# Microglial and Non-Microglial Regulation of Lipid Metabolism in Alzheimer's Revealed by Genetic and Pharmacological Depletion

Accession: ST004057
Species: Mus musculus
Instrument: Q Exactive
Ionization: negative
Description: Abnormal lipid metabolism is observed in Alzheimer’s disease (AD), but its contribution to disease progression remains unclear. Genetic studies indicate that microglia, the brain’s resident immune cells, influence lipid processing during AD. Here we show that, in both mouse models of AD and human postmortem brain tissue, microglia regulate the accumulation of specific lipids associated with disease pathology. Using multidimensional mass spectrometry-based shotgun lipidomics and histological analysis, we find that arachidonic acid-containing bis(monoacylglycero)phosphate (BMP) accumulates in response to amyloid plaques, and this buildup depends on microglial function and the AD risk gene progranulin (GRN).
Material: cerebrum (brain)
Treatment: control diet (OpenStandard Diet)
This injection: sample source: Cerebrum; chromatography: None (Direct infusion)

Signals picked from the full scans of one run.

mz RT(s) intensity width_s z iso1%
746.486 218 8.8e3 10 - -
874.954 218 8.8e3 4 - -
872.838 218 8.4e3 10 - -
840.951 218 6.6e3 3 - -
886.604 218 9.8e3 19 - -
595.231 218 8.2e3 5 - -
607.223 218 8.1e3 8 - -
736.484 219 1.1e4 28 - -
824.957 219 9.7e3 7 2 145
921.926 219 9.4e3 7 - -
984.935 219 8.1e3 4 - -
908.940 219 7.7e3 4 - -
603.270 219 8.3e3 8 - -
628.369 219 8.2e3 3 - -
793.505 219 7.7e3 18 - -
796.985 219 7.2e3 13 - -
728.902 220 7.7e3 6 - -
809.429 220 1.2e4 17 1 81
749.993 220 1.2e4 20 - -
784.950 220 1.0e4 5 - -
704.958 220 1.0e4 20 - -
802.557 220 9.3e3 12 - -
729.560 220 9.3e3 17 - -
651.385 220 9.0e3 22 - -
789.523 220 8.3e3 6 - -
766.311 220 8.3e3 8 - -
724.985 220 7.7e3 4 - -
800.929 221 1.0e4 3 - -
971.764 221 9.8e3 3 - -
826.954 221 8.4e3 3 - -
867.928 221 9.6e3 6 - -
628.909 222 9.0e3 16 - -
821.853 222 8.9e3 7 - -
724.483 222 7.9e3 3 - -
593.950 222 6.7e3 3 - -
942.419 222 9.3e3 20 - -
804.935 222 7.7e3 13 - -
911.887 222 6.4e3 5 - -
886.939 223 1.1e4 10 - -
643.552 223 1.0e4 5 - -
669.344 223 1.0e4 8 - -
674.946 223 8.5e3 5 - -
847.641 223 8.0e3 4 - -
615.193 223 7.9e3 5 - -
790.955 223 7.3e3 6 - -
649.277 223 1.0e4 26 - -
736.985 223 7.9e3 6 - -
659.443 223 7.6e3 4 - -
863.562 224 8.8e3 4 - -
986.933 224 7.9e3 5 - -
819.530 224 7.7e3 8 - -
944.938 224 7.3e3 5 - -
607.223 224 6.6e3 4 - -
787.851 224 8.6e3 16 - -
628.369 224 7.3e3 3 - -
791.935 226 1.4e4 4 - -
566.951 226 1.0e4 23 - -
635.339 226 6.6e3 3 - -
892.423 226 5.9e3 5 - -
874.927 227 1.3e4 17 - -
893.443 227 1.1e4 10 - -
922.919 227 8.4e3 6 - -
743.539 227 7.7e3 6 - -
750.932 227 7.6e3 5 - -
806.495 227 5.9e3 3 - -
973.833 228 1.1e4 24 - -
556.315 228 1.1e4 17 - -
603.270 228 1.0e4 10 - -
786.945 228 1.0e4 25 - -
594.238 228 7.8e3 4 - -
769.500 228 6.7e3 5 - -
803.516 228 1.4e4 25 - -
749.493 228 1.4e4 9 - -
789.524 228 1.4e4 16 - -
658.938 228 1.4e4 25 - -
656.940 228 1.1e4 10 - -
725.451 228 8.6e3 4 - -
811.895 228 8.5e3 5 - -
886.604 228 8.3e3 6 - -
869.564 228 8.3e3 7 - -
587.305 228 7.4e3 7 - -
836.616 229 1.3e4 38 - -
678.905 229 1.1e4 12 - -
817.932 229 1.0e4 14 - -
866.544 229 9.6e3 5 - -
557.380 229 8.6e3 13 - -
604.252 229 8.5e3 25 - -
822.540 229 8.3e3 8 - -
728.902 229 7.0e3 5 - -
857.928 229 9.9e3 15 - -
692.529 229 7.4e3 7 - -
604.965 230 1.2e4 21 - -
780.948 230 1.2e4 15 - -
754.572 230 1.1e4 37 - -
974.914 230 1.0e4 31 - -
558.330 230 8.3e3 4 - -
847.641 230 8.2e3 4 - -
844.530 230 7.3e3 6 - -
791.936 231 1.3e4 5 - -
669.344 231 9.8e3 14 - -
615.193 231 7.7e3 8 - -
787.852 231 7.2e3 3 - -
674.555 231 7.0e3 5 - -
681.354 231 1.3e4 59 - -
908.941 231 1.1e4 17 - -
742.954 231 1.1e4 7 - -
713.370 231 9.1e3 36 - -
909.588 231 8.7e3 9 - -
944.937 231 7.7e3 4 - -
752.846 232 9.7e3 14 - -
810.435 232 9.0e3 3 - -
872.838 232 8.8e3 16 - -
724.483 232 8.6e3 5 - -
594.288 232 7.5e3 10 - -
986.933 233 9.4e3 13 - -
650.940 233 9.1e3 5 - -
797.438 233 6.5e3 3 - -
927.933 233 1.5e4 97 - -
766.513 233 1.3e4 31 - -
724.943 233 1.3e4 18 - -
767.562 233 1.2e4 20 - -
863.562 233 1.1e4 12 - -
761.993 233 9.3e3 6 - -
551.246 233 7.5e3 4 - -
769.500 233 6.7e3 5 - -
712.438 234 1.5e4 54 - -
721.463 234 1.4e4 26 - -
683.468 234 1.3e4 85 - -
601.513 234 1.3e4 16 - -
797.563 234 1.2e4 15 - -
836.616 234 1.1e4 7 - -
774.934 234 1.1e4 5 - -
958.937 234 1.1e4 14 - -
961.936 234 1.1e4 13 - -
684.942 234 1.1e4 5 - -
992.415 234 1.1e4 7 - -
864.647 234 1.0e4 6 - -
784.503 234 9.9e3 7 - -
750.933 234 9.1e3 4 - -
554.968 234 9.0e3 6 - -
821.854 234 8.8e3 10 - -
907.924 234 8.4e3 4 - -
623.351 234 7.7e3 5 - -
905.617 234 7.3e3 3 - -
824.571 234 1.5e4 30 - -
861.942 234 1.1e4 50 - -
957.921 234 9.6e3 10 - -
656.941 234 8.6e3 7 - -
893.427 234 8.5e3 8 - -
796.511 234 6.8e3 4 - -
838.536 234 6.7e3 5 - -
560.959 235 1.1e4 18 - -
782.486 235 8.2e3 10 - -
700.936 235 8.6e3 6 - -
902.951 236 1.1e4 5 - -
592.404 236 9.9e3 9 - -
739.000 237 1.1e4 16 - -
683.324 237 9.1e3 5 - -
857.929 238 8.3e3 3 - -
780.515 239 1.2e4 3 - -
974.914 239 1.0e4 3 - -
918.945 239 8.7e3 10 - -
791.938 239 1.5e4 8 - -
603.270 239 9.4e3 2 - -
